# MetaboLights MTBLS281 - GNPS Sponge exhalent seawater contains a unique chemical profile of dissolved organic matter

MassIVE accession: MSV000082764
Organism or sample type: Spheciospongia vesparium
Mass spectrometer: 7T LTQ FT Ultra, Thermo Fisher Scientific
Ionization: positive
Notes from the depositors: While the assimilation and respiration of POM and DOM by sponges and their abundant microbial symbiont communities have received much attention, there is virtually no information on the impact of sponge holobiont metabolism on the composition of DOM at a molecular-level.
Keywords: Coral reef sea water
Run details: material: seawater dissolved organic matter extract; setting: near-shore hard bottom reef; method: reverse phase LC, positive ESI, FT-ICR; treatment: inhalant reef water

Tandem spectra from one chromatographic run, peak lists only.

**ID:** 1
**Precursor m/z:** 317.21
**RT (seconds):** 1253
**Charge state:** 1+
| m/z | Relative intensity |
| :--- | :--- |
| 165.1340 | 4 |
| 187.0833 | 4 |
| 189.1374 | 4 |
| 232.0586 | 10 |
| 233.1178 | 30 |
| 253.2184 | 5 |
| 255.0508 | 9 |
| 257.2177 | 13 |
| 271.1106 | 29 |
| 273.0586 | 7 |
| 281.2078 | 10 |
| 289.0958 | 16 |
| 299.0403 | 100 |
| 300.2334 | 6 |

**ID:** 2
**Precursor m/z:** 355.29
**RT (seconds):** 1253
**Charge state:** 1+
| m/z | Relative intensity |
| :--- | :--- |
| 102.9766 | 19 |
| 103.9596 | 6 |
| 174.9170 | 20 |
| 175.8451 | 13 |
| 281.0871 | 6 |
| 293.1344 | 10 |
| 299.0874 | 10 |
| 309.1388 | 22 |
| 319.0340 | 14 |
| 323.1331 | 11 |
| 325.2190 | 7 |
| 336.9909 | 100 |
| 338.0660 | 28 |
| 345.7661 | 9 |

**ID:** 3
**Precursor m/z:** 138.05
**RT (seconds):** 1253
| m/z | Relative intensity |
| :--- | :--- |
| 68.0421 | 3 |
| 68.9996 | 1 |
| 71.9436 | 2 |
| 81.9884 | 8 |
| 82.9727 | 4 |
| 85.0404 | 1 |
| 94.1082 | 2 |
| 95.9302 | 100 |
| 96.9093 | 40 |
| 108.9984 | 4 |
| 110.0270 | 39 |
| 120.1351 | 24 |
| 121.0780 | 21 |
| 122.0342 | 1 |

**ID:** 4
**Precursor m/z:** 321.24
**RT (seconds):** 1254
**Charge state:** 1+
| m/z | Relative intensity |
| :--- | :--- |
| 167.0309 | 3 |
| 195.1133 | 4 |
| 251.0619 | 3 |
| 257.1263 | 7 |
| 259.1026 | 3 |
| 261.1023 | 11 |
| 267.2784 | 3 |
| 275.1233 | 9 |
| 277.2069 | 5 |
| 285.2061 | 20 |
| 289.1285 | 3 |
| 293.1421 | 4 |
| 303.1352 | 100 |
| 304.1182 | 5 |

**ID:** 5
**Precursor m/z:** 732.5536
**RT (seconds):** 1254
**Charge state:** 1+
| m/z | Relative intensity |
| :--- | :--- |
| 382.3716 | 12 |
| 407.1176 | 12 |
| 496.1844 | 16 |
| 505.2010 | 10 |
| 549.4087 | 12 |
| 561.9815 | 18 |
| 635.0913 | 25 |
| 679.0840 | 22 |
| 683.4497 | 12 |
| 696.1573 | 28 |
| 714.2717 | 100 |
| 715.2979 | 16 |
| 717.9868 | 22 |
| 723.6588 | 35 |

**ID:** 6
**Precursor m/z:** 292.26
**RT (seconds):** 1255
| m/z | Relative intensity |
| :--- | :--- |
| 211.2478 | 3 |
| 219.1285 | 100 |
| 236.1833 | 4 |
| 246.0986 | 7 |
| 247.1107 | 3 |
| 248.2006 | 6 |
| 251.1852 | 3 |
| 256.2041 | 3 |
| 257.0951 | 4 |
| 259.9557 | 4 |
| 261.1616 | 3 |
| 264.2638 | 8 |
| 274.1405 | 41 |
| 275.0368 | 20 |

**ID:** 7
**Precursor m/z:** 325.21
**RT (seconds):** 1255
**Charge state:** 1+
| m/z | Relative intensity |
| :--- | :--- |
| 251.1755 | 4 |
| 262.9148 | 4 |
| 265.1171 | 6 |
| 268.1891 | 32 |
| 269.1574 | 100 |
| 279.0801 | 12 |
| 280.0130 | 4 |
| 280.9088 | 5 |
| 289.1026 | 16 |
| 296.2108 | 6 |
| 297.2911 | 8 |
| 307.0413 | 78 |
| 308.3499 | 5 |
| 325.2087 | 17 |

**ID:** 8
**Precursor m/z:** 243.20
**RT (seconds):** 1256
| m/z | Relative intensity |
| :--- | :--- |
| 172.1588 | 8 |
| 173.2090 | 11 |
| 185.0308 | 4 |
| 187.0441 | 6 |
| 189.2194 | 4 |
| 197.0470 | 17 |
| 198.1112 | 6 |
| 199.1116 | 8 |
| 200.0701 | 7 |
| 201.0699 | 11 |
| 207.1107 | 16 |
| 215.1726 | 15 |
| 225.0788 | 100 |
| 225.9191 | 13 |

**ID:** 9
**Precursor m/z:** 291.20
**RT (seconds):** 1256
| m/z | Relative intensity |
| :--- | :--- |
| 165.0645 | 4 |
| 213.1295 | 4 |
| 217.2206 | 6 |
| 227.2193 | 4 |
| 231.0834 | 7 |
| 232.2887 | 3 |
| 244.9820 | 11 |
| 247.2195 | 6 |
| 249.1267 | 4 |
| 255.1128 | 12 |
| 258.9411 | 3 |
| 263.1134 | 7 |
| 273.0511 | 100 |
| 274.0005 | 5 |

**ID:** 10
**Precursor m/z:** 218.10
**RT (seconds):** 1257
| m/z | Relative intensity |
| :--- | :--- |
| 125.9534 | 41 |
| 137.9714 | 17 |
| 162.1522 | 8 |
| 167.9018 | 71 |
| 174.0239 | 8 |
| 175.1138 | 10 |
| 176.0174 | 16 |
| 176.8864 | 19 |
| 182.0669 | 6 |
| 185.9566 | 65 |
| 190.1185 | 29 |
| 199.9692 | 100 |
| 201.1707 | 13 |
| 203.0546 | 10 |

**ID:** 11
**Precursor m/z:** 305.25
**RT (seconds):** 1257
| m/z | Relative intensity |
| :--- | :--- |
| 142.9736 | 3 |
| 203.0425 | 5 |
| 205.1491 | 4 |
| 231.0974 | 5 |
| 241.1861 | 4 |
| 245.1609 | 8 |
| 259.1518 | 20 |
| 260.0769 | 4 |
| 261.2970 | 5 |
| 269.2032 | 12 |
| 275.3258 | 3 |
| 277.0396 | 4 |
| 287.1340 | 100 |
| 287.8303 | 5 |

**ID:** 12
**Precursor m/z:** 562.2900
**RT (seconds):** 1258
| m/z | Relative intensity |
| :--- | :--- |
| 323.1352 | 15 |
| 374.1229 | 22 |
| 458.1567 | 17 |
| 475.2529 | 17 |
| 503.2859 | 33 |
| 516.5181 | 20 |
| 517.4008 | 42 |
| 518.2983 | 52 |
| 526.0586 | 26 |
| 527.0353 | 35 |
| 543.4028 | 15 |
| 544.0342 | 81 |
| 544.5947 | 29 |
| 545.1127 | 100 |

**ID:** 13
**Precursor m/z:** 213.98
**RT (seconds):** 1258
| m/z | Relative intensity |
| :--- | :--- |
| 88.0426 | 28 |
| 125.0693 | 10 |
| 153.9651 | 10 |
| 157.0641 | 14 |
| 157.8891 | 40 |
| 168.1840 | 50 |
| 171.1409 | 27 |
| 172.0155 | 37 |
| 172.9106 | 92 |
| 185.1443 | 15 |
| 186.1679 | 13 |
| 195.1951 | 27 |
| 196.1826 | 100 |
| 197.1729 | 23 |

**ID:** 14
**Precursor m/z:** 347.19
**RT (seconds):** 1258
| m/z | Relative intensity |
| :--- | :--- |
| 201.1081 | 7 |
| 241.3064 | 5 |
| 265.2511 | 5 |
| 267.3202 | 7 |
| 269.2123 | 6 |
| 283.1831 | 5 |
| 301.0545 | 12 |
| 303.3736 | 5 |
| 305.0983 | 3 |
| 311.2296 | 13 |
| 319.1620 | 6 |
| 328.1576 | 11 |
| 329.0574 | 100 |
| 330.1451 | 18 |

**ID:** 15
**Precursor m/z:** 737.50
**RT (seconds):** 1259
| m/z | Relative intensity |
| :--- | :--- |
| 389.2928 | 15 |
| 496.2870 | 9 |
| 553.7131 | 11 |
| 590.9459 | 16 |
| 597.0685 | 15 |
| 673.3017 | 26 |
| 679.8878 | 23 |
| 693.1695 | 16 |
| 694.2356 | 22 |
| 701.3480 | 29 |
| 702.1321 | 12 |
| 704.8161 | 13 |
| 716.8658 | 10 |
| 719.1500 | 100 |

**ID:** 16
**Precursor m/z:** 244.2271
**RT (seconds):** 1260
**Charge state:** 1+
| m/z | Relative intensity |
| :--- | :--- |
| 156.1578 | 2 |
| 166.0511 | 3 |
| 184.1971 | 3 |
| 198.1273 | 8 |
| 199.1424 | 4 |
| 200.1637 | 4 |
| 201.1037 | 4 |
| 202.0370 | 4 |
| 203.0841 | 6 |
| 212.1099 | 3 |
| 216.0654 | 11 |
| 225.9953 | 49 |
| 227.2757 | 100 |
| 229.0653 | 3 |

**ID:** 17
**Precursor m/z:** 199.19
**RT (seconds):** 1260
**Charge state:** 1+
| m/z | Relative intensity |
| :--- | :--- |
| 80.9889 | 12 |
| 81.9571 | 13 |
| 82.8862 | 17 |
| 83.9956 | 12 |
| 96.9725 | 10 |
| 98.0689 | 10 |
| 122.1554 | 17 |
| 143.1327 | 9 |
| 153.0507 | 16 |
| 157.0786 | 21 |
| 163.0750 | 14 |
| 171.0586 | 26 |
| 180.9503 | 100 |
| 182.2172 | 13 |

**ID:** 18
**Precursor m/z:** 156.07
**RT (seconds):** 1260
| m/z | Relative intensity |
| :--- | :--- |
| 73.0008 | 7 |
| 96.0160 | 11 |
| 97.0065 | 3 |
| 98.0792 | 2 |
| 109.9529 | 42 |
| 111.1414 | 8 |
| 113.9377 | 100 |
| 114.9591 | 2 |
| 126.0210 | 8 |
| 128.0260 | 13 |
| 129.0184 | 2 |
| 136.0115 | 2 |
| 138.0234 | 100 |
| 138.8478 | 5 |

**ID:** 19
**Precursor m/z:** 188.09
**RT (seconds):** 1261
| m/z | Relative intensity |
| :--- | :--- |
| 59.9545 | 3 |
| 83.9280 | 6 |
| 94.9645 | 4 |
| 109.9370 | 7 |
| 126.0047 | 48 |
| 128.0642 | 17 |
| 129.1093 | 5 |
| 142.1488 | 7 |
| 143.9969 | 8 |
| 146.0427 | 17 |
| 147.0271 | 4 |
| 156.1997 | 3 |
| 159.9273 | 20 |
| 170.0315 | 100 |

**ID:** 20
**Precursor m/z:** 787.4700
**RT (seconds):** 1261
| m/z | Relative intensity |
| :--- | :--- |
| 281.1663 | 19 |
| 507.4380 | 14 |
| 623.0178 | 14 |
| 658.8585 | 24 |
| 701.4078 | 34 |
| 704.7828 | 13 |
| 729.5768 | 13 |
| 731.5646 | 11 |
| 733.2169 | 28 |
| 734.5375 | 29 |
| 751.2982 | 37 |
| 768.8685 | 100 |
| 769.5553 | 24 |
| 770.3692 | 41 |

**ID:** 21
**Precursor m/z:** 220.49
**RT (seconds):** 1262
| m/z | Relative intensity |
| :--- | :--- |
| 147.0213 | 10 |
| 164.9764 | 8 |
| 174.1543 | 12 |
| 175.1686 | 8 |
| 176.0782 | 13 |
| 177.1086 | 10 |
| 177.9541 | 24 |
| 179.0764 | 20 |
| 191.0776 | 10 |
| 192.1501 | 20 |
| 193.1592 | 23 |
| 202.0473 | 100 |
| 202.9977 | 78 |
| 204.1113 | 31 |

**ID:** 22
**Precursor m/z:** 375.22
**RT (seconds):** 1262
| m/z | Relative intensity |
| :--- | :--- |
| 247.1651 | 8 |
| 293.1336 | 7 |
| 311.2972 | 7 |
| 315.1068 | 10 |
| 328.1035 | 6 |
| 329.0298 | 18 |
| 330.1357 | 9 |
| 332.1896 | 6 |
| 333.0982 | 5 |
| 339.0605 | 15 |
| 347.1739 | 8 |
| 356.1756 | 17 |
| 357.1385 | 100 |
| 358.0889 | 14 |

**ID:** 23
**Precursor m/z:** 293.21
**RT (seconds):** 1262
| m/z | Relative intensity |
| :--- | :--- |
| 183.0533 | 5 |
| 190.9644 | 5 |
| 219.2076 | 13 |
| 220.1125 | 19 |
| 223.1286 | 6 |
| 228.9997 | 7 |
| 231.1234 | 5 |
| 247.0779 | 12 |
| 251.1202 | 8 |
| 257.0750 | 13 |
| 261.1335 | 9 |
| 265.2072 | 5 |
| 275.0841 | 100 |
| 276.2791 | 9 |

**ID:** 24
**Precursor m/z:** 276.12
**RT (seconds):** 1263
| m/z | Relative intensity |
| :--- | :--- |
| 174.9355 | 6 |
| 186.1361 | 5 |
| 190.0303 | 6 |
| 203.1773 | 7 |
| 216.0782 | 8 |
| 218.1217 | 8 |
| 230.2197 | 43 |
| 232.0953 | 7 |
| 233.1990 | 7 |
| 234.2296 | 9 |
| 240.0602 | 7 |
| 248.2515 | 17 |
| 257.1270 | 8 |
| 258.1178 | 100 |

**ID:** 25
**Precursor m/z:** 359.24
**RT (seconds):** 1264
| m/z | Relative intensity |
| :--- | :--- |
| 243.2331 | 8 |
| 247.0323 | 6 |
| 285.1320 | 7 |
| 295.1106 | 7 |
| 299.1759 | 9 |
| 301.3625 | 6 |
| 313.0805 | 17 |
| 314.0803 | 8 |
| 317.2520 | 8 |
| 323.0498 | 10 |
| 330.9645 | 10 |
| 340.0092 | 8 |
| 341.0827 | 100 |
| 342.2717 | 13 |

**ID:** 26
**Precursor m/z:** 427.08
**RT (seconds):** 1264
| m/z | Relative intensity |
| :--- | :--- |
| 129.0876 | 5 |
| 259.2855 | 6 |
| 268.9623 | 5 |
| 287.3111 | 5 |
| 299.2484 | 6 |
| 363.1762 | 11 |
| 364.8378 | 7 |
| 367.2464 | 4 |
| 381.0127 | 9 |
| 391.3422 | 5 |
| 394.3649 | 5 |
| 395.1233 | 5 |
| 408.1681 | 31 |
| 408.9673 | 100 |

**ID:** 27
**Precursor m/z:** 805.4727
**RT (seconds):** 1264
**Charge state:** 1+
| m/z | Relative intensity |
| :--- | :--- |
| 397.0718 | 23 |
| 432.1684 | 17 |
| 447.1375 | 43 |
| 457.3710 | 20 |
| 477.3519 | 37 |
| 555.1450 | 54 |
| 618.3267 | 36 |
| 696.0872 | 49 |
| 709.1647 | 24 |
| 761.0234 | 26 |
| 767.5089 | 80 |
| 769.1999 | 100 |
| 773.0325 | 38 |
| 786.5848 | 20 |

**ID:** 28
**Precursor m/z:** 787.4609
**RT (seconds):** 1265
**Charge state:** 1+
| m/z | Relative intensity |
| :--- | :--- |
| 228.0900 | 17 |
| 297.2408 | 13 |
| 429.4246 | 11 |
| 452.1776 | 13 |
| 556.8015 | 12 |
| 595.1788 | 16 |
| 644.3177 | 10 |
| 664.1821 | 15 |
| 701.0126 | 11 |
| 727.0388 | 9 |
| 744.3784 | 28 |
| 752.1923 | 67 |
| 758.1576 | 12 |
| 770.1633 | 100 |

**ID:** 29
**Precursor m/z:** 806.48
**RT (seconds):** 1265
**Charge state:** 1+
| m/z | Relative intensity |
| :--- | :--- |
| 292.3341 | 11 |
| 465.3722 | 22 |
| 474.3356 | 29 |
| 553.2567 | 16 |
| 645.4292 | 22 |
| 652.1771 | 20 |
| 690.1357 | 23 |
| 732.6414 | 15 |
| 748.3675 | 15 |
| 762.2592 | 15 |
| 767.4874 | 17 |
| 782.3692 | 13 |
| 788.2432 | 100 |
| 789.0786 | 13 |

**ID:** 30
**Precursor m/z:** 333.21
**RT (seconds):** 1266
| m/z | Relative intensity |
| :--- | :--- |
| 152.9738 | 9 |
| 179.1069 | 5 |
| 193.0852 | 10 |
| 219.0375 | 6 |
| 221.1541 | 27 |
| 271.1965 | 7 |
| 277.1571 | 11 |
| 287.1202 | 21 |
| 289.1438 | 5 |
| 291.0967 | 6 |
| 297.0941 | 8 |
| 301.1109 | 7 |
| 305.1236 | 6 |
| 315.1489 | 100 |

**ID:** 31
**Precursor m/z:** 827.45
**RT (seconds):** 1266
| m/z | Relative intensity |
| :--- | :--- |
| 566.3232 | 2 |
| 703.3492 | 3 |
| 705.2919 | 3 |
| 723.4141 | 40 |
| 747.4955 | 3 |
| 773.1118 | 3 |
| 781.3319 | 4 |
| 782.8964 | 2 |
| 789.9700 | 2 |
| 791.3593 | 32 |
| 792.4981 | 2 |
| 809.4180 | 100 |
| 810.1804 | 5 |
| 810.7433 | 2 |

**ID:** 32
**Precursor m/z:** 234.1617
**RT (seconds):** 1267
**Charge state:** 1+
| m/z | Relative intensity |
| :--- | :--- |
| 80.9172 | 8 |
| 94.9780 | 6 |
| 96.9974 | 5 |
| 107.0202 | 11 |
| 110.8877 | 7 |
| 114.0664 | 6 |
| 120.9747 | 7 |
| 124.9655 | 6 |
| 128.1277 | 7 |
| 135.1006 | 5 |
| 163.0901 | 100 |
| 181.1261 | 70 |
| 198.1435 | 100 |
| 216.0415 | 11 |

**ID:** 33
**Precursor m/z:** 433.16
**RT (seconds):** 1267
| m/z | Relative intensity |
| :--- | :--- |
| 212.9931 | 6 |
| 269.2245 | 13 |
| 287.2015 | 11 |
| 288.1966 | 12 |
| 305.1960 | 9 |
| 309.2731 | 7 |
| 372.0841 | 7 |
| 373.3592 | 6 |
| 389.1178 | 8 |
| 390.2389 | 6 |
| 396.8977 | 26 |
| 414.1850 | 36 |
| 415.1455 | 100 |
| 416.0645 | 9 |

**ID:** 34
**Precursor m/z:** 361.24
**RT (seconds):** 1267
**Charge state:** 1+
| m/z | Relative intensity |
| :--- | :--- |
| 171.0387 | 6 |
| 181.0835 | 7 |
| 183.2216 | 5 |
| 225.1872 | 7 |
| 235.1464 | 6 |
| 255.3014 | 6 |
| 283.2300 | 34 |
| 301.1270 | 17 |
| 315.2958 | 7 |
| 317.0687 | 8 |
| 325.2170 | 8 |
| 342.1772 | 6 |
| 343.1162 | 100 |
| 344.1315 | 16 |

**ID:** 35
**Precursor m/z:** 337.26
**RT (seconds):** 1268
| m/z | Relative intensity |
| :--- | :--- |
| 197.1672 | 4 |
| 235.2397 | 4 |
| 263.1496 | 4 |
| 273.2285 | 6 |
| 276.1174 | 5 |
| 279.1436 | 7 |
| 283.2683 | 7 |
| 289.3275 | 5 |
| 291.1154 | 23 |
| 301.1091 | 25 |
| 305.0052 | 5 |
| 309.1404 | 5 |
| 319.1294 | 100 |
| 320.2813 | 20 |

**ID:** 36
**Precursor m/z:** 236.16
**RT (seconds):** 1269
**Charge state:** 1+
| m/z | Relative intensity |
| :--- | :--- |
| 80.9257 | 7 |
| 82.9168 | 6 |
| 94.9570 | 5 |
| 96.8855 | 7 |
| 107.0834 | 7 |
| 113.9739 | 8 |
| 120.9586 | 9 |
| 123.0776 | 5 |
| 128.0204 | 6 |
| 134.9936 | 6 |
| 163.1200 | 100 |
| 181.0946 | 69 |
| 198.1573 | 90 |
| 218.0944 | 14 |

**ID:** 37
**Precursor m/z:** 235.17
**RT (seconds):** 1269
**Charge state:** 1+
| m/z | Relative intensity |
| :--- | :--- |
| 82.0543 | 6 |
| 106.9492 | 5 |
| 108.0429 | 6 |
| 111.9790 | 6 |
| 121.9653 | 5 |
| 129.0669 | 6 |
| 163.1513 | 5 |
| 164.0117 | 91 |
| 179.0118 | 15 |
| 182.0656 | 57 |
| 189.1303 | 7 |
| 193.0935 | 7 |
| 199.1321 | 100 |
| 217.0485 | 27 |

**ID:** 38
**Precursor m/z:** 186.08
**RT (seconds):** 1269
| m/z | Relative intensity |
| :--- | :--- |
| 59.9336 | 3 |
| 111.9724 | 3 |
| 115.9708 | 12 |
| 124.0053 | 2 |
| 125.9303 | 21 |
| 126.9032 | 8 |
| 130.0177 | 3 |
| 138.1284 | 5 |
| 139.8801 | 9 |
| 141.8780 | 4 |
| 144.0193 | 33 |
| 153.9223 | 2 |
| 157.9760 | 5 |
| 167.9611 | 100 |

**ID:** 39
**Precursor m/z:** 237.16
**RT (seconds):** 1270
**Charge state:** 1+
| m/z | Relative intensity |
| :--- | :--- |
| 81.9910 | 8 |
| 136.0722 | 7 |
| 163.0993 | 7 |
| 164.0755 | 97 |
| 181.1545 | 7 |
| 182.0966 | 67 |
| 191.1670 | 14 |
| 192.2076 | 7 |
| 193.0012 | 11 |
| 194.9593 | 17 |
| 199.1203 | 100 |
| 209.2432 | 11 |
| 219.0371 | 67 |
| 219.9800 | 11 |

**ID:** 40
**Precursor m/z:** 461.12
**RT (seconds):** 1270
| m/z | Relative intensity |
| :--- | :--- |
| 288.8431 | 9 |
| 315.2995 | 8 |
| 333.1588 | 16 |
| 334.1941 | 7 |
| 344.2464 | 7 |
| 356.2508 | 7 |
| 397.1634 | 9 |
| 414.3181 | 15 |
| 415.2603 | 12 |
| 425.3132 | 35 |
| 428.5056 | 10 |
| 442.3050 | 27 |
| 443.0816 | 100 |
| 444.1182 | 14 |

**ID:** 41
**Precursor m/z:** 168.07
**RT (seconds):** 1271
| m/z | Relative intensity |
| :--- | :--- |
| 98.0795 | 11 |
| 107.9156 | 6 |
| 108.9928 | 7 |
| 110.0318 | 2 |
| 121.9400 | 3 |
| 122.9294 | 1 |
| 124.0013 | 22 |
| 125.1418 | 8 |
| 125.9608 | 100 |
| 127.0223 | 8 |
| 138.0194 | 25 |
| 140.1322 | 11 |
| 149.9283 | 37 |
| 151.1043 | 5 |

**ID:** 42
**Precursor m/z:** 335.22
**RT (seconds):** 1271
| m/z | Relative intensity |
| :--- | :--- |
| 189.0607 | 4 |
| 220.8436 | 3 |
| 241.1377 | 3 |
| 247.1055 | 3 |
| 255.2090 | 3 |
| 271.2362 | 4 |
| 272.9976 | 3 |
| 275.0212 | 8 |
| 277.1262 | 3 |
| 289.0558 | 16 |
| 299.0019 | 15 |
| 305.0871 | 3 |
| 317.1275 | 100 |
| 318.1718 | 5 |

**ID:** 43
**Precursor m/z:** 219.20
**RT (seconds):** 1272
| m/z | Relative intensity |
| :--- | :--- |
| 88.9112 | 39 |
| 106.9431 | 15 |
| 145.0207 | 100 |
| 159.0574 | 9 |
| 161.1096 | 5 |
| 163.0716 | 53 |
| 173.1529 | 7 |
| 175.1895 | 5 |
| 176.0130 | 4 |
| 177.0895 | 10 |
| 191.0926 | 9 |
| 201.0879 | 31 |
| 202.1219 | 12 |
| 203.1301 | 45 |

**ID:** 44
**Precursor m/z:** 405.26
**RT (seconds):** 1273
| m/z | Relative intensity |
| :--- | :--- |
| 220.1544 | 2 |
| 325.2143 | 3 |
| 327.1970 | 3 |
| 341.2862 | 3 |
| 345.2823 | 6 |
| 359.1653 | 8 |
| 361.0508 | 6 |
| 361.8219 | 4 |
| 367.2217 | 2 |
| 369.0152 | 13 |
| 372.9688 | 6 |
| 377.3647 | 3 |
| 387.1596 | 100 |
| 388.2781 | 12 |

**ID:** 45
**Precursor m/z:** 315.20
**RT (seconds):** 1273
| m/z | Relative intensity |
| :--- | :--- |
| 241.1749 | 8 |
| 245.0330 | 6 |
| 251.1903 | 8 |
| 255.2304 | 10 |
| 257.0354 | 9 |
| 259.0589 | 7 |
| 269.2114 | 8 |
| 271.1434 | 6 |
| 273.2098 | 6 |
| 279.0208 | 12 |
| 287.1441 | 11 |
| 297.0660 | 100 |
| 298.1551 | 7 |
| 300.2903 | 5 |

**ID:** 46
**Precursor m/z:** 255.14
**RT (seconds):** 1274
| m/z | Relative intensity |
| :--- | :--- |
| 104.9600 | 18 |
| 149.0420 | 2 |
| 163.0748 | 2 |
| 171.0818 | 2 |
| 195.9678 | 2 |
| 199.0164 | 16 |
| 209.1544 | 13 |
| 211.2274 | 2 |
| 213.1234 | 5 |
| 219.2781 | 4 |
| 227.0920 | 100 |
| 236.2635 | 2 |
| 237.0656 | 61 |
| 238.1693 | 2 |

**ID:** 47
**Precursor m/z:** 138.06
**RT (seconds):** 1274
| m/z | Relative intensity |
| :--- | :--- |
| 69.0308 | 6 |
| 93.0304 | 3 |
| 95.9007 | 100 |
| 96.8559 | 42 |
| 109.0810 | 5 |
| 110.0395 | 17 |
| 110.8900 | 10 |
| 120.1535 | 7 |
| 121.0244 | 14 |
| 138.0592 | 89 |

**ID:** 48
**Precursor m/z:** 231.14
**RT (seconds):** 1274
| m/z | Relative intensity |
| :--- | :--- |
| 132.9878 | 33 |
| 145.1460 | 1 |
| 171.0115 | 29 |
| 173.0998 | 3 |
| 175.0247 | 100 |
| 181.1621 | 1 |
| 185.0264 | 17 |
| 187.1408 | 5 |
| 189.0043 | 2 |
| 190.0465 | 2 |
| 195.0580 | 2 |
| 199.1806 | 4 |
| 203.0511 | 9 |
| 213.1073 | 73 |

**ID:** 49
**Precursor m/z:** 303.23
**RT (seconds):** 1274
| m/z | Relative intensity |
| :--- | :--- |
| 173.0924 | 4 |
| 201.2237 | 4 |
| 203.0953 | 6 |
| 219.2515 | 4 |
| 221.0457 | 4 |
| 241.1365 | 4 |
| 243.1088 | 12 |
| 257.1570 | 19 |
| 258.1780 | 7 |
| 267.1704 | 10 |
| 271.2860 | 3 |
| 275.2246 | 8 |
| 285.1245 | 100 |
| 286.1935 | 12 |

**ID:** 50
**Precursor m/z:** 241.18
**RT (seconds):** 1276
| m/z | Relative intensity |
| :--- | :--- |
| 128.0349 | 5 |
| 151.0634 | 5 |
| 181.0103 | 10 |
| 185.1809 | 16 |
| 195.0356 | 6 |
| 197.0717 | 8 |
| 198.1121 | 6 |
| 199.1000 | 14 |
| 200.0083 | 5 |
| 205.1150 | 12 |
| 209.1974 | 6 |
| 213.2238 | 9 |
| 223.0520 | 100 |
| 223.9883 | 7 |

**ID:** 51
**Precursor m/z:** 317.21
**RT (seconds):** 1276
| m/z | Relative intensity |
| :--- | :--- |
| 215.0098 | 5 |
| 233.0238 | 6 |
| 243.1930 | 8 |
| 245.1326 | 5 |
| 253.2484 | 7 |
| 261.1358 | 6 |
| 271.1391 | 34 |
| 273.1256 | 5 |
| 275.1127 | 4 |
| 281.2900 | 11 |
| 285.2325 | 5 |
| 289.2559 | 13 |
| 299.1198 | 100 |
| 300.1855 | 6 |

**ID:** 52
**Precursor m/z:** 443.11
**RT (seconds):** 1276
| m/z | Relative intensity |
| :--- | :--- |
| 315.1757 | 12 |
| 315.7469 | 7 |
| 316.2849 | 21 |
| 379.0550 | 9 |
| 381.1127 | 6 |
| 383.1061 | 15 |
| 397.1263 | 13 |
| 398.1779 | 9 |
| 399.1905 | 13 |
| 407.1283 | 34 |
| 415.3849 | 14 |
| 424.1508 | 29 |
| 425.1063 | 100 |
| 426.1848 | 18 |

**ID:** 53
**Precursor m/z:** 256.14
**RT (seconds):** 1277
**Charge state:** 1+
| m/z | Relative intensity |
| :--- | :--- |
| 104.9262 | 17 |
| 106.0269 | 8 |
| 129.9016 | 4 |
| 149.0549 | 4 |
| 151.0300 | 10 |
| 199.0849 | 4 |
| 200.1087 | 19 |
| 210.0728 | 11 |
| 220.0556 | 5 |
| 227.0857 | 36 |
| 228.0957 | 100 |
| 237.1044 | 12 |
| 238.1069 | 58 |
| 239.1003 | 6 |

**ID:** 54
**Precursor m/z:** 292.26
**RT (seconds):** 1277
| m/z | Relative intensity |
| :--- | :--- |
| 166.1857 | 5 |
| 192.1156 | 13 |
| 219.1546 | 100 |
| 228.0369 | 3 |
| 232.1756 | 3 |
| 242.0801 | 4 |
| 246.0133 | 15 |
| 250.1558 | 5 |
| 256.1136 | 3 |
| 260.2534 | 5 |
| 264.2520 | 8 |
| 265.0826 | 5 |
| 274.1164 | 53 |
| 275.0260 | 12 |

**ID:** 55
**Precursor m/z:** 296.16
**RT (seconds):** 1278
| m/z | Relative intensity |
| :--- | :--- |
| 184.9777 | 4 |
| 227.7555 | 5 |
| 236.1022 | 17 |
| 238.2313 | 4 |
| 250.0993 | 26 |
| 252.2479 | 6 |
| 254.1629 | 11 |
| 260.2180 | 6 |
| 264.0016 | 9 |
| 266.1860 | 4 |
| 268.1443 | 12 |
| 277.1788 | 6 |
| 278.1004 | 100 |
| 279.1089 | 11 |

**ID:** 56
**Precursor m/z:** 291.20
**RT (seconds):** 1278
| m/z | Relative intensity |
| :--- | :--- |
| 175.1575 | 7 |
| 191.1541 | 40 |
| 229.0534 | 5 |
| 231.2687 | 12 |
| 233.1251 | 6 |
| 245.2935 | 14 |
| 246.1785 | 6 |
| 249.1659 | 4 |
| 255.1497 | 10 |
| 259.0486 | 6 |
| 263.0999 | 13 |
| 272.2091 | 5 |
| 273.0024 | 100 |
| 274.2972 | 12 |

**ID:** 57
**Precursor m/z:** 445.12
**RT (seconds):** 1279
| m/z | Relative intensity |
| :--- | :--- |
| 138.0068 | 6 |
| 300.2067 | 15 |
| 317.1942 | 4 |
| 318.1781 | 100 |
| 331.2305 | 3 |
| 384.1667 | 4 |
| 399.0963 | 4 |
| 400.2117 | 4 |
| 401.3516 | 4 |
| 409.1926 | 8 |
| 417.2628 | 3 |
| 426.1805 | 12 |
| 427.1187 | 32 |
| 428.1209 | 2 |

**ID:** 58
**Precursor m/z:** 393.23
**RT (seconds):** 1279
| m/z | Relative intensity |
| :--- | :--- |
| 264.9364 | 10 |
| 276.2531 | 5 |
| 302.0835 | 5 |
| 329.2499 | 7 |
| 333.0159 | 5 |
| 347.1695 | 16 |
| 349.2526 | 5 |
| 357.0970 | 12 |
| 361.0475 | 9 |
| 365.2227 | 6 |
| 366.3603 | 4 |
| 374.3011 | 5 |
| 375.1191 | 100 |
| 376.2100 | 7 |

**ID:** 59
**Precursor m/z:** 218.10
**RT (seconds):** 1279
| m/z | Relative intensity |
| :--- | :--- |
| 125.9166 | 29 |
| 138.0545 | 14 |
| 159.0852 | 12 |
| 168.0002 | 62 |
| 175.0711 | 15 |
| 175.9730 | 24 |
| 176.9861 | 32 |
| 186.0120 | 54 |
| 190.1211 | 39 |
| 191.1238 | 11 |
| 197.1718 | 8 |
| 199.1873 | 9 |
| 200.0248 | 100 |
| 201.0550 | 20 |

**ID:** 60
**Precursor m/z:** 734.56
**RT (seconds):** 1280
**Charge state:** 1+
| m/z | Relative intensity |
| :--- | :--- |
| 272.1648 | 15 |
| 405.1994 | 15 |
| 424.2383 | 26 |
| 479.0562 | 23 |
| 588.3982 | 20 |
| 626.2449 | 15 |
| 629.1636 | 19 |
| 662.4886 | 18 |
| 672.1831 | 20 |
| 690.3660 | 52 |
| 699.1471 | 31 |
| 712.2399 | 20 |
| 715.8266 | 100 |
| 716.6345 | 75 |

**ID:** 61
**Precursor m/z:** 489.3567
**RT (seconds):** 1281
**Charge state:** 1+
| m/z | Relative intensity |
| :--- | :--- |
| 265.2675 | 5 |
| 297.0849 | 4 |
| 361.3214 | 14 |
| 429.1440 | 8 |
| 441.3372 | 9 |
| 443.2825 | 9 |
| 445.2342 | 8 |
| 446.2915 | 5 |
| 451.2530 | 5 |
| 453.1553 | 18 |
| 454.1667 | 5 |
| 461.4586 | 5 |
| 471.0772 | 100 |
| 472.0531 | 16 |

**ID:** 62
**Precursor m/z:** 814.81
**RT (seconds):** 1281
| m/z | Relative intensity |
| :--- | :--- |
| 339.0352 | 21 |
| 436.5369 | 12 |
| 452.2898 | 18 |
| 501.4023 | 31 |
| 562.4427 | 15 |
| 608.3400 | 42 |
| 696.2761 | 11 |
| 715.7151 | 11 |
| 736.1324 | 26 |
| 750.2027 | 16 |
| 770.2886 | 29 |
| 796.2281 | 79 |
| 797.0868 | 100 |
| 797.8642 | 16 |

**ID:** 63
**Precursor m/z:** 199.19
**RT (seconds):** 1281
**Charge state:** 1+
| m/z | Relative intensity |
| :--- | :--- |
| 82.9087 | 14 |
| 94.0827 | 6 |
| 97.0590 | 12 |
| 97.9542 | 19 |
| 106.8899 | 8 |
| 107.9594 | 11 |
| 111.0158 | 7 |
| 139.0224 | 16 |
| 143.1140 | 17 |
| 152.9736 | 16 |
| 157.1428 | 39 |
| 171.0002 | 29 |
| 181.0877 | 100 |
| 182.1286 | 17 |

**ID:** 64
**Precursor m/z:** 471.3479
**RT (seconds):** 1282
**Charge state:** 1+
| m/z | Relative intensity |
| :--- | :--- |
| 223.0595 | 3 |
| 343.2219 | 7 |
| 389.4076 | 4 |
| 407.2374 | 9 |
| 425.1224 | 10 |
| 426.3578 | 6 |
| 427.1464 | 11 |
| 433.8724 | 4 |
| 435.1693 | 41 |
| 436.0009 | 7 |
| 441.2065 | 4 |
| 452.4110 | 7 |
| 453.1077 | 100 |
| 454.0113 | 13 |

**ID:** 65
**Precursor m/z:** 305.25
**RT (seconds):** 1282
| m/z | Relative intensity |
| :--- | :--- |
| 177.0590 | 3 |
| 203.0456 | 3 |
| 229.0970 | 7 |
| 231.1592 | 3 |
| 232.0527 | 4 |
| 245.2395 | 7 |
| 259.0224 | 14 |
| 261.1179 | 3 |
| 262.2738 | 4 |
| 269.2412 | 26 |
| 275.1950 | 3 |
| 277.1375 | 3 |
| 287.0683 | 100 |
| 288.1761 | 8 |

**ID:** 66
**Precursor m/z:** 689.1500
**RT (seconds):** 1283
| m/z | Relative intensity |
| :--- | :--- |
| 502.4849 | 13 |
| 521.2953 | 12 |
| 561.2121 | 14 |
| 573.0322 | 16 |
| 576.4405 | 20 |
| 609.2759 | 15 |
| 617.4819 | 12 |
| 626.9998 | 35 |
| 645.3635 | 34 |
| 646.1146 | 14 |
| 658.9778 | 25 |
| 670.3336 | 100 |
| 671.1283 | 64 |
| 679.1378 | 32 |

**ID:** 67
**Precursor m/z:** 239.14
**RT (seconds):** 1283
| m/z | Relative intensity |
| :--- | :--- |
| 127.0431 | 4 |
| 135.1044 | 4 |
| 143.0823 | 8 |
| 163.0800 | 5 |
| 167.0366 | 4 |
| 177.1700 | 6 |
| 179.1904 | 10 |
| 183.1020 | 9 |
| 194.0931 | 5 |
| 196.9374 | 31 |
| 206.0158 | 4 |
| 211.0244 | 13 |
| 220.9943 | 100 |
| 221.9223 | 6 |

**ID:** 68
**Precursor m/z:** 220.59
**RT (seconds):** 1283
| m/z | Relative intensity |
| :--- | :--- |
| 122.0359 | 9 |
| 162.1059 | 11 |
| 174.1323 | 17 |
| 175.1333 | 11 |
| 176.1764 | 20 |
| 177.0635 | 31 |
| 178.0009 | 79 |
| 179.0566 | 32 |
| 192.1320 | 29 |
| 193.2101 | 15 |
| 202.1279 | 100 |
| 203.2159 | 56 |
| 204.1523 | 20 |
| 205.8887 | 9 |

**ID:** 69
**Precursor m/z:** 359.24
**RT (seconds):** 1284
| m/z | Relative intensity |
| :--- | :--- |
| 213.1579 | 7 |
| 231.1080 | 11 |
| 271.2078 | 14 |
| 297.1489 | 8 |
| 299.2887 | 12 |
| 301.1700 | 7 |
| 313.1487 | 7 |
| 315.1974 | 8 |
| 316.0641 | 8 |
| 323.2024 | 23 |
| 327.1144 | 7 |
| 340.3447 | 10 |
| 341.2552 | 100 |
| 342.2033 | 20 |

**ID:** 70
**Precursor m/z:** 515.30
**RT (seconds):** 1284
| m/z | Relative intensity |
| :--- | :--- |
| 219.2516 | 10 |
| 387.2739 | 9 |
| 411.3746 | 10 |
| 451.3131 | 21 |
| 454.8952 | 10 |
| 460.8969 | 10 |
| 469.3272 | 9 |
| 471.2690 | 17 |
| 473.3661 | 10 |
| 479.1376 | 25 |
| 485.3318 | 8 |
| 497.0709 | 100 |
| 497.5882 | 38 |
| 498.2374 | 28 |

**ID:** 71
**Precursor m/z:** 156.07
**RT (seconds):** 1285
| m/z | Relative intensity |
| :--- | :--- |
| 58.9492 | 1 |
| 59.9330 | 7 |
| 73.0277 | 6 |
| 84.0749 | 1 |
| 96.0745 | 10 |
| 96.9191 | 9 |
| 98.1021 | 1 |
| 109.9386 | 42 |
| 113.9323 | 78 |
| 125.0205 | 2 |
| 126.1648 | 4 |
| 128.0552 | 11 |
| 137.9331 | 100 |
| 138.9364 | 4 |

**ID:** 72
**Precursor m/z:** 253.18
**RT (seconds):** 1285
| m/z | Relative intensity |
| :--- | :--- |
| 185.0213 | 2 |
| 193.0624 | 2 |
| 193.9948 | 2 |
| 197.0422 | 100 |
| 207.0143 | 2 |
| 209.0388 | 1 |
| 210.1233 | 1 |
| 211.0519 | 3 |
| 217.0799 | 3 |
| 221.2028 | 1 |
| 225.2098 | 3 |
| 235.0317 | 19 |
| 236.0108 | 2 |
| 253.1814 | 13 |

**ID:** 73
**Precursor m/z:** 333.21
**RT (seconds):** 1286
| m/z | Relative intensity |
| :--- | :--- |
| 241.1576 | 8 |
| 255.0961 | 4 |
| 257.2663 | 5 |
| 259.0771 | 7 |
| 269.1154 | 5 |
| 271.1290 | 8 |
| 273.3069 | 4 |
| 279.1649 | 6 |
| 287.1737 | 14 |
| 297.1955 | 28 |
| 301.1823 | 6 |
| 305.1460 | 13 |
| 315.0945 | 100 |
| 316.1883 | 7 |

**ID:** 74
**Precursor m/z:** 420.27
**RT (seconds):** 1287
| m/z | Relative intensity |
| :--- | :--- |
| 237.1768 | 11 |
| 297.1685 | 22 |
| 315.1732 | 12 |
| 344.3712 | 9 |
| 360.3651 | 11 |
| 366.4073 | 8 |
| 374.1143 | 14 |
| 375.2146 | 21 |
| 376.3168 | 10 |
| 377.1638 | 16 |
| 385.0832 | 11 |
| 388.3259 | 9 |
| 402.1740 | 100 |
| 403.2149 | 19 |

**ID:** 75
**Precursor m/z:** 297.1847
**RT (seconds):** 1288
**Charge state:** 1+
| m/z | Relative intensity |
| :--- | :--- |
| 211.1676 | 41 |
| 215.0961 | 14 |
| 223.2187 | 9 |
| 225.0476 | 52 |
| 237.1058 | 16 |
| 239.1157 | 34 |
| 241.0512 | 35 |
| 251.1082 | 17 |
| 253.1223 | 36 |
| 255.0833 | 30 |
| 261.0971 | 10 |
| 269.1078 | 50 |
| 279.1364 | 100 |
| 281.1572 | 23 |

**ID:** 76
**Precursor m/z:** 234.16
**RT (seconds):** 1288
| m/z | Relative intensity |
| :--- | :--- |
| 107.0550 | 17 |
| 110.9353 | 16 |
| 120.9835 | 14 |
| 139.1199 | 12 |
| 163.0835 | 90 |
| 175.0570 | 15 |
| 178.0416 | 20 |
| 181.1429 | 75 |
| 190.0459 | 11 |
| 191.9630 | 24 |
| 198.1378 | 83 |
| 205.1680 | 12 |
| 206.2278 | 21 |
| 216.0232 | 100 |

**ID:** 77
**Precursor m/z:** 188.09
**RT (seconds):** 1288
| m/z | Relative intensity |
| :--- | :--- |
| 95.0191 | 4 |
| 111.0961 | 10 |
| 120.1461 | 3 |
| 125.9315 | 80 |
| 128.0699 | 22 |
| 129.1265 | 3 |
| 131.0369 | 4 |
| 142.0917 | 7 |
| 145.9413 | 10 |
| 147.0611 | 10 |
| 152.1209 | 4 |
| 155.9099 | 15 |
| 159.9571 | 15 |
| 169.9977 | 100 |

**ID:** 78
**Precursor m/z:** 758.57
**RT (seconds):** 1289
| m/z | Relative intensity |
| :--- | :--- |
| 417.2852 | 19 |
| 451.2805 | 21 |
| 477.9888 | 37 |
| 530.8929 | 46 |
| 570.4247 | 37 |
| 597.1693 | 42 |
| 677.5970 | 40 |
| 683.0743 | 35 |
| 687.1019 | 27 |
| 714.6444 | 24 |
| 723.3998 | 51 |
| 730.7816 | 25 |
| 740.0019 | 100 |
| 741.0837 | 35 |

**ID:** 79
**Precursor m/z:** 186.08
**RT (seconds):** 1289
| m/z | Relative intensity |
| :--- | :--- |
| 59.9088 | 3 |
| 84.0524 | 2 |
| 88.1235 | 4 |
| 98.8784 | 1 |
| 124.0300 | 2 |
| 125.9663 | 22 |
| 126.8844 | 8 |
| 130.0949 | 1 |
| 137.9661 | 4 |
| 140.0635 | 7 |
| 142.0121 | 2 |
| 143.9440 | 32 |
| 158.0766 | 3 |
| 167.9629 | 100 |

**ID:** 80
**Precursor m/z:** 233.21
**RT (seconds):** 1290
| m/z | Relative intensity |
| :--- | :--- |
| 88.9758 | 32 |
| 106.9198 | 100 |
| 173.0195 | 15 |
| 174.0306 | 16 |
| 177.0920 | 11 |
| 187.1982 | 28 |
| 189.1097 | 18 |
| 190.1296 | 10 |
| 191.0475 | 46 |
| 197.1399 | 11 |
| 205.1682 | 33 |
| 215.0685 | 86 |
| 216.1212 | 18 |
| 217.1064 | 15 |

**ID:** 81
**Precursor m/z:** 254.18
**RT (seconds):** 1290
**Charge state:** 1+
| m/z | Relative intensity |
| :--- | :--- |
| 150.1304 | 1 |
| 169.8124 | 1 |
| 196.0644 | 2 |
| 197.0871 | 37 |
| 198.0529 | 100 |
| 210.2165 | 1 |
| 211.2388 | 2 |
| 212.1278 | 4 |
| 212.8482 | 3 |
| 218.0777 | 1 |
| 226.0125 | 3 |
| 236.0475 | 20 |
| 236.8250 | 4 |
| 240.2685 | 1 |

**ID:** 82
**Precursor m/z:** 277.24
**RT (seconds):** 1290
| m/z | Relative intensity |
| :--- | :--- |
| 89.0107 | 9 |
| 133.0669 | 8 |
| 150.9673 | 35 |
| 171.1171 | 7 |
| 215.2075 | 7 |
| 217.2197 | 7 |
| 220.9181 | 7 |
| 230.9036 | 6 |
| 232.2472 | 6 |
| 235.1630 | 11 |
| 241.0679 | 10 |
| 249.0786 | 14 |
| 259.0638 | 100 |
| 260.0323 | 13 |

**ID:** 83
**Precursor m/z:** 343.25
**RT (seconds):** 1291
| m/z | Relative intensity |
| :--- | :--- |
| 240.1154 | 9 |
| 265.2007 | 5 |
| 279.1490 | 7 |
| 282.8794 | 4 |
| 284.3073 | 5 |
| 297.0798 | 9 |
| 298.0313 | 8 |
| 299.1196 | 6 |
| 301.2704 | 4 |
| 307.3136 | 13 |
| 311.0645 | 7 |
| 315.3025 | 6 |
| 325.1512 | 100 |
| 326.1066 | 12 |

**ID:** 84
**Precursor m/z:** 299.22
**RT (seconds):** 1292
| m/z | Relative intensity |
| :--- | :--- |
| 157.0860 | 7 |
| 239.1331 | 19 |
| 240.1131 | 9 |
| 241.0554 | 11 |
| 243.1667 | 9 |
| 253.1722 | 19 |
| 254.0112 | 8 |
| 255.1435 | 6 |
| 257.1712 | 12 |
| 263.0823 | 20 |
| 267.1086 | 12 |
| 271.1745 | 18 |
| 281.1535 | 100 |
| 282.1128 | 13 |

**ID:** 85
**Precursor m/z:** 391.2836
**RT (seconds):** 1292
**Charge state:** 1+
| m/z | Relative intensity |
| :--- | :--- |
| 148.8905 | 72 |
| 243.9938 | 20 |
| 297.2112 | 46 |
| 315.1959 | 24 |
| 318.2460 | 28 |
| 330.2874 | 29 |
| 332.2147 | 16 |
| 346.2890 | 37 |
| 347.0925 | 18 |
| 356.3308 | 16 |
| 357.1230 | 17 |
| 360.1972 | 17 |
| 374.1109 | 100 |
| 375.1530 | 43 |

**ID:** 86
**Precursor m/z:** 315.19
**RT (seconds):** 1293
| m/z | Relative intensity |
| :--- | :--- |
| 213.0917 | 41 |
| 231.1995 | 4 |
| 240.9635 | 13 |
| 242.0688 | 4 |
| 251.2065 | 4 |
| 253.1410 | 8 |
| 255.1238 | 14 |
| 269.1986 | 23 |
| 270.0557 | 4 |
| 273.1191 | 5 |
| 279.1585 | 9 |
| 287.0677 | 12 |
| 297.1504 | 100 |
| 298.1704 | 7 |

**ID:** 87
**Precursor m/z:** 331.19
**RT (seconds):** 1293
| m/z | Relative intensity |
| :--- | :--- |
| 174.9800 | 5 |
| 205.1951 | 6 |
| 229.1888 | 5 |
| 257.1476 | 6 |
| 271.1096 | 7 |
| 273.2448 | 8 |
| 275.1758 | 6 |
| 285.0846 | 27 |
| 287.2142 | 5 |
| 289.1314 | 5 |
| 295.0891 | 9 |
| 303.1568 | 12 |
| 313.1465 | 100 |
| 314.0540 | 6 |

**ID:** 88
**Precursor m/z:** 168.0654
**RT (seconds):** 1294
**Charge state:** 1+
| m/z | Relative intensity |
| :--- | :--- |
| 98.0623 | 10 |
| 107.9122 | 8 |
| 109.0670 | 15 |
| 109.9752 | 7 |
| 121.8895 | 4 |
| 123.0516 | 3 |
| 124.0025 | 21 |
| 124.9682 | 3 |
| 125.9939 | 100 |
| 127.0189 | 10 |
| 138.0447 | 38 |
| 140.1328 | 16 |
| 150.0395 | 38 |
| 151.0872 | 10 |

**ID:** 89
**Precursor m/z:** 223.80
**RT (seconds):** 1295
| m/z | Relative intensity |
| :--- | :--- |
| 163.0506 | 24 |
| 164.0571 | 13 |
| 165.0070 | 43 |
| 167.0577 | 16 |
| 176.9958 | 62 |
| 178.1296 | 19 |
| 179.1010 | 23 |
| 181.0736 | 14 |
| 182.9498 | 28 |
| 195.0808 | 25 |
| 196.0849 | 13 |
| 205.0996 | 100 |
| 206.0473 | 85 |
| 207.0355 | 14 |

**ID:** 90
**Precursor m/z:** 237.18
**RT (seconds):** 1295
| m/z | Relative intensity |
| :--- | :--- |
| 137.0948 | 4 |
| 160.0333 | 5 |
| 163.0435 | 4 |
| 176.0560 | 5 |
| 177.0241 | 7 |
| 178.0942 | 24 |
| 181.0672 | 7 |
| 191.0986 | 12 |
| 192.0552 | 8 |
| 195.0897 | 18 |
| 201.1379 | 6 |
| 209.0613 | 5 |
| 219.0593 | 100 |
| 219.9807 | 7 |

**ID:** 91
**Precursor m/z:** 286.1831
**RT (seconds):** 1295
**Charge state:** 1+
| m/z | Relative intensity |
| :--- | :--- |
| 162.9288 | 6 |
| 164.9937 | 5 |
| 167.2009 | 10 |
| 183.9901 | 100 |
| 185.0390 | 11 |
| 216.1687 | 6 |
| 226.1369 | 20 |
| 238.9503 | 7 |
| 240.1707 | 9 |
| 242.0040 | 11 |
| 244.0586 | 13 |
| 258.1701 | 5 |
| 268.0240 | 67 |
| 269.0620 | 23 |
